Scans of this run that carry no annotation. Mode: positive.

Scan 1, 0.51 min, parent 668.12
383.233 : 561, 465.141 : 378, 542.486 : 999, 543.413 : 471, 544.530 : 517, 607.343 : 867, 608.520 : 435, 609.323 : 475, 611.151 : 354, 630.925 : 385

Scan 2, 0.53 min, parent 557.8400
305.110 : 59, 306.220 : 31, 387.302 : 79, 431.265 : 30, 452.205 : 124, 484.294 : 69, 527.258 : 73, 528.288 : 999, 529.289 : 201, 530.296 : 122

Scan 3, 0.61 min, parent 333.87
135.992 : 144, 147.989 : 164, 185.854 : 121, 208.096 : 159, 245.004 : 95, 261.075 : 999, 262.207 : 129, 277.140 : 130, 305.249 : 447, 316.094 : 102

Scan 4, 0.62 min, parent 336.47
148.048 : 228, 202.024 : 261, 247.154 : 445, 260.768 : 372, 263.042 : 263, 277.173 : 797, 305.114 : 999, 306.221 : 281, 307.181 : 316, 308.368 : 298

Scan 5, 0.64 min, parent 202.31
62.891 : 119, 76.947 : 306, 90.942 : 999, 108.149 : 139, 140.873 : 732, 142.969 : 105, 159.009 : 255, 168.960 : 146, 170.885 : 94, 184.162 : 257

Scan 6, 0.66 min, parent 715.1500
308.314 : 154, 431.315 : 116, 531.418 : 143, 533.493 : 120, 597.936 : 145, 599.368 : 102, 654.466 : 323, 655.400 : 999, 656.484 : 392, 657.449 : 328

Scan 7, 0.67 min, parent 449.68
330.915 : 262, 332.259 : 163, 333.099 : 346, 337.312 : 999, 389.108 : 376, 391.399 : 659, 410.867 : 197, 413.140 : 244, 414.242 : 226, 421.390 : 220

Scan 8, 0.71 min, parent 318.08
192.170 : 45, 199.219 : 55, 202.039 : 321, 206.957 : 60, 244.942 : 227, 247.183 : 73, 258.760 : 167, 260.951 : 999, 287.720 : 82, 291.289 : 135

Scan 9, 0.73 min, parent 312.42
164.915 : 484, 181.065 : 999, 195.046 : 212, 196.881 : 875, 239.158 : 323, 252.983 : 293, 255.032 : 378, 269.245 : 229, 280.046 : 392, 294.038 : 327

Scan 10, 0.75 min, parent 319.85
180.980 : 189, 202.035 : 799, 209.048 : 283, 244.894 : 468, 246.789 : 229, 260.837 : 999, 262.901 : 498, 276.038 : 256, 284.033 : 217, 291.301 : 493

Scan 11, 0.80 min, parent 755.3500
571.529 : 222, 572.620 : 95, 695.420 : 999, 696.427 : 338

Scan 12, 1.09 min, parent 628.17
346.298 : 959, 395.362 : 388, 504.117 : 376, 512.514 : 610, 570.425 : 999, 584.441 : 450, 588.842 : 426, 595.361 : 649, 610.737 : 463, 611.632 : 466

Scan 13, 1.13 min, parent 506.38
364.911 : 398, 445.496 : 394, 446.211 : 577, 447.240 : 999, 448.098 : 426, 462.491 : 350, 475.471 : 328, 487.717 : 850, 488.538 : 529, 489.401 : 841

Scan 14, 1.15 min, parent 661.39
293.243 : 224, 389.202 : 218, 477.455 : 112, 601.294 : 999, 602.404 : 440, 603.413 : 322, 630.576 : 151, 642.420 : 201, 643.459 : 239, 646.380 : 91

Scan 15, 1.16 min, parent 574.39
463.392 : 282, 499.150 : 151, 515.444 : 536, 528.309 : 999, 529.328 : 275, 531.331 : 198, 543.399 : 162, 545.347 : 403, 546.239 : 194, 555.475 : 501

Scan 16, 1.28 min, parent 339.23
191.039 : 897, 192.149 : 532, 228.161 : 622, 267.994 : 503, 280.318 : 999, 281.181 : 970, 281.972 : 694, 295.757 : 539, 308.171 : 887, 320.380 : 873

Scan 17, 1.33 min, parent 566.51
377.304 : 409, 448.069 : 413, 448.889 : 465, 450.095 : 640, 452.533 : 642, 506.448 : 571, 507.398 : 999, 508.271 : 630, 509.016 : 523, 547.411 : 664

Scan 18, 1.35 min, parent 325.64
186.138 : 66, 207.062 : 64, 209.966 : 63, 214.026 : 111, 252.071 : 97, 266.037 : 72, 267.041 : 130, 280.115 : 88, 294.086 : 999, 307.183 : 85

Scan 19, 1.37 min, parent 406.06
280.188 : 522, 331.135 : 430, 343.289 : 367, 345.224 : 706, 347.343 : 999, 348.255 : 362, 373.344 : 384, 376.725 : 404, 377.986 : 812, 388.206 : 596

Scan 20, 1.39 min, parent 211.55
105.072 : 230, 109.034 : 89, 123.104 : 114, 126.896 : 105, 137.139 : 83, 149.014 : 415, 165.081 : 152, 175.164 : 221, 183.059 : 120, 193.095 : 999

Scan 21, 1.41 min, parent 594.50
519.208 : 520, 533.265 : 626, 535.423 : 538, 547.288 : 693, 548.253 : 411, 561.253 : 999, 565.300 : 448, 566.363 : 336, 575.562 : 774, 576.480 : 489

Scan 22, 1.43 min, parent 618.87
319.246 : 653, 321.239 : 705, 502.973 : 488, 543.934 : 692, 545.297 : 420, 558.276 : 654, 559.526 : 606, 573.404 : 607, 589.967 : 999, 603.411 : 498

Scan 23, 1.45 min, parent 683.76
566.086 : 96, 566.979 : 101, 567.982 : 97, 578.255 : 107, 609.226 : 109, 623.294 : 113, 624.393 : 125, 625.487 : 103, 654.244 : 999, 655.337 : 326

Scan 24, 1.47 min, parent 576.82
429.410 : 505, 430.302 : 513, 487.319 : 482, 502.299 : 742, 518.137 : 492, 530.343 : 447, 544.325 : 577, 545.290 : 802, 548.005 : 999, 557.349 : 736

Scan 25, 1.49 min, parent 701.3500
418.360 : 282, 419.305 : 380, 451.299 : 810, 555.444 : 306, 627.412 : 305, 641.384 : 789, 642.408 : 339, 669.319 : 999, 670.298 : 333, 683.397 : 277

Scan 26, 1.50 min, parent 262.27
136.063 : 720, 148.034 : 333, 201.126 : 326, 202.832 : 999, 207.946 : 378, 209.224 : 369, 216.210 : 303, 219.090 : 326, 229.014 : 360, 234.094 : 927

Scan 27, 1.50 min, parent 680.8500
305.204 : 44, 430.210 : 64, 576.311 : 109, 577.343 : 40, 608.277 : 37, 624.169 : 47, 652.237 : 999, 653.272 : 310, 654.267 : 56

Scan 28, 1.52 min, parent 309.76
138.022 : 673, 165.086 : 476, 199.850 : 392, 206.120 : 406, 221.240 : 323, 234.946 : 309, 251.103 : 487, 263.293 : 998, 281.194 : 999, 291.144 : 380

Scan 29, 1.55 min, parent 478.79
360.120 : 201, 374.175 : 563, 387.978 : 304, 403.188 : 272, 404.110 : 805, 406.212 : 212, 419.318 : 236, 420.239 : 249, 450.216 : 999, 459.772 : 231

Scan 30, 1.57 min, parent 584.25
316.091 : 184, 345.249 : 999, 386.182 : 597, 469.364 : 197, 511.083 : 519, 525.104 : 180, 526.901 : 193, 541.202 : 188, 551.521 : 226, 555.354 : 338

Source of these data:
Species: Mus musculus
MS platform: LTQ FT
Sample: material: abdomen tissue section
Dataset: mouse embryo tissue section nanoDESI data dependent collection
